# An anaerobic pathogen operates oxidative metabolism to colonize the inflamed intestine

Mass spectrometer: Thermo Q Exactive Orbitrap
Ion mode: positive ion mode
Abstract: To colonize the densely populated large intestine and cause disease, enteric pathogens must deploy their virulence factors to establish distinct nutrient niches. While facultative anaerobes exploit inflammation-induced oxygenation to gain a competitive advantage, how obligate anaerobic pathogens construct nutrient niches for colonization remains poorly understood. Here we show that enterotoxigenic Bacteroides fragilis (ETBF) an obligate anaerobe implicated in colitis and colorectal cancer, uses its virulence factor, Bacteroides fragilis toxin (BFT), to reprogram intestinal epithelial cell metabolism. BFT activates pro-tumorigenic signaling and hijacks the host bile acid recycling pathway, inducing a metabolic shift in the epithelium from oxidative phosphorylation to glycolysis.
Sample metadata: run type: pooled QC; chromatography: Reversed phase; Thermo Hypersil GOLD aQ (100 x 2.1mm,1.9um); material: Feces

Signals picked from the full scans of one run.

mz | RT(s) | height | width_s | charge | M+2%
152.0319 | 62 | 8.2e5 | 1 | - | -
851.2633 | 62 | 7.8e5 | 1 | - | -
319.1610 | 62 | 8.4e6 | 2 | 1 | -
102.0550 | 62 | 4.7e6 | 1 | - | -
274.1871 | 62 | 3.5e6 | 2 | - | -
329.2180 | 62 | 2.9e6 | 2 | - | -
144.6178 | 62 | 2.5e6 | 2 | - | -
221.1859 | 62 | 2.0e6 | 2 | - | -
289.1504 | 62 | 1.9e6 | 2 | - | -
187.1259 | 62 | 1.9e6 | 2 | - | -
338.2202 | 62 | 1.8e6 | 2 | - | -
219.0475 | 62 | 1.6e6 | 1 | - | -
353.2180 | 62 | 1.6e6 | 2 | - | -
188.1156 | 62 | 1.3e6 | 2 | - | -
194.6496 | 62 | 1.3e6 | 2 | - | -
133.0595 | 62 | 1.1e6 | 3 | - | -
123.5941 | 62 | 1.0e6 | 3 | - | -
328.1864 | 62 | 9.6e5 | 2 | - | -
137.0710 | 62 | 8.3e5 | 2 | - | -
224.1129 | 62 | 8.1e5 | 6 | - | -
262.1396 | 63 | 5.4e6 | 2 | 1 | -
290.1457 | 63 | 4.9e6 | 2 | 1 | -
172.1193 | 63 | 3.5e6 | 2 | - | -
244.1655 | 63 | 3.3e6 | 2 | 1 | -
76.0394 | 63 | 2.9e6 | 2 | - | -
304.1612 | 63 | 1.7e6 | 2 | - | -
180.0866 | 63 | 1.7e6 | 3 | - | -
259.1400 | 63 | 1.5e6 | 2 | - | -
76.0758 | 63 | 1.4e6 | 2 | - | -
286.1396 | 63 | 1.3e6 | 2 | - | -
207.0975 | 63 | 1.3e6 | 2 | - | -
253.1294 | 63 | 1.3e6 | 2 | - | -
225.1233 | 63 | 1.2e6 | 2 | - | -
86.0604 | 63 | 1.1e6 | 2 | - | -
244.1403 | 63 | 1.1e6 | 2 | - | -
309.1654 | 63 | 1.1e6 | 2 | - | -
302.1709 | 63 | 1.1e6 | 2 | - | -
284.0850 | 63 | 1.0e6 | 1 | - | -
295.1135 | 63 | 9.7e5 | 3 | - | -
447.2559 | 63 | 9.0e5 | 2 | - | -
273.1191 | 63 | 8.8e5 | 2 | - | -
271.1035 | 63 | 8.6e5 | 2 | - | -
273.0749 | 63 | 8.0e5 | 2 | - | -
332.0949 | 63 | 8.0e5 | 3 | - | -
126.0219 | 63 | 8.2e6 | 3 | - | -
159.0765 | 63 | 5.4e6 | 2 | - | -
684.2554 | 63 | 4.5e6 | 4 | - | -
176.1394 | 63 | 4.3e6 | 2 | - | -
106.0498 | 63 | 4.0e6 | 2 | - | -
134.0811 | 63 | 3.7e6 | 4 | - | -
276.1553 | 63 | 2.8e6 | 2 | - | -
266.1233 | 63 | 2.6e6 | 3 | - | -
304.1501 | 63 | 2.4e6 | 3 | - | -
133.0608 | 63 | 2.4e6 | 2 | - | -
272.1715 | 63 | 2.1e6 | 3 | - | -
173.0557 | 63 | 2.1e6 | 2 | - | -
88.0397 | 63 | 2.1e6 | 2 | - | -
204.0979 | 63 | 1.9e6 | 3 | - | -
638.2135 | 63 | 1.7e6 | 2 | - | -
333.2130 | 63 | 1.7e6 | 2 | - | -
342.1396 | 63 | 1.6e6 | 7 | - | -
405.1726 | 63 | 1.5e6 | 2 | - | -
219.1339 | 63 | 1.5e6 | 2 | - | -
234.1084 | 63 | 1.5e6 | 2 | - | -
317.1454 | 63 | 1.5e6 | 2 | - | -
564.2133 | 63 | 1.4e6 | 3 | - | -
432.1711 | 63 | 1.3e6 | 3 | - | -
254.1134 | 63 | 1.3e6 | 2 | - | -
164.0918 | 63 | 1.3e6 | 3 | - | -
361.2078 | 63 | 1.2e6 | 2 | - | -
482.1981 | 63 | 1.2e6 | 2 | - | -
391.1819 | 63 | 1.1e6 | 2 | - | -
333.1766 | 63 | 1.1e6 | 3 | - | -
594.2237 | 63 | 1.0e6 | 2 | - | -
429.2455 | 63 | 1.0e6 | 2 | - | -
325.1604 | 63 | 1.0e6 | 3 | - | -
374.2396 | 63 | 9.7e5 | 2 | - | -
335.1195 | 63 | 9.4e5 | 3 | - | -
275.1348 | 63 | 9.4e5 | 2 | - | -
468.1380 | 63 | 9.3e5 | 2 | - | -
456.1822 | 63 | 9.3e5 | 2 | - | -
261.1193 | 63 | 9.2e5 | 1 | - | -
291.1549 | 63 | 8.9e5 | 2 | - | -
800.2658 | 63 | 8.3e5 | 2 | - | -
181.1078 | 63 | 8.1e5 | 6 | - | -
652.2292 | 63 | 8.6e6 | 2 | 1 | 9
166.0533 | 63 | 8.5e6 | 2 | 1 | -
102.0550 | 63 | 6.8e6 | 2 | - | -
262.1033 | 63 | 6.6e6 | 7 | 1 | -
504.1921 | 63 | 5.1e6 | 2 | 1 | -
115.0631 | 63 | 4.8e6 | 2 | - | -
814.2817 | 63 | 4.3e6 | 2 | 1 | -
248.0876 | 63 | 3.8e6 | 3 | - | -
357.2242 | 63 | 3.8e6 | 2 | 1 | -
177.0870 | 63 | 3.6e6 | 3 | - | -
221.0768 | 63 | 3.4e6 | 3 | - | -
198.0972 | 63 | 3.1e6 | 3 | - | -
248.1240 | 63 | 2.2e6 | 2 | - | -
317.2182 | 63 | 2.0e6 | 3 | - | -
476.1609 | 63 | 2.0e6 | 2 | - | -
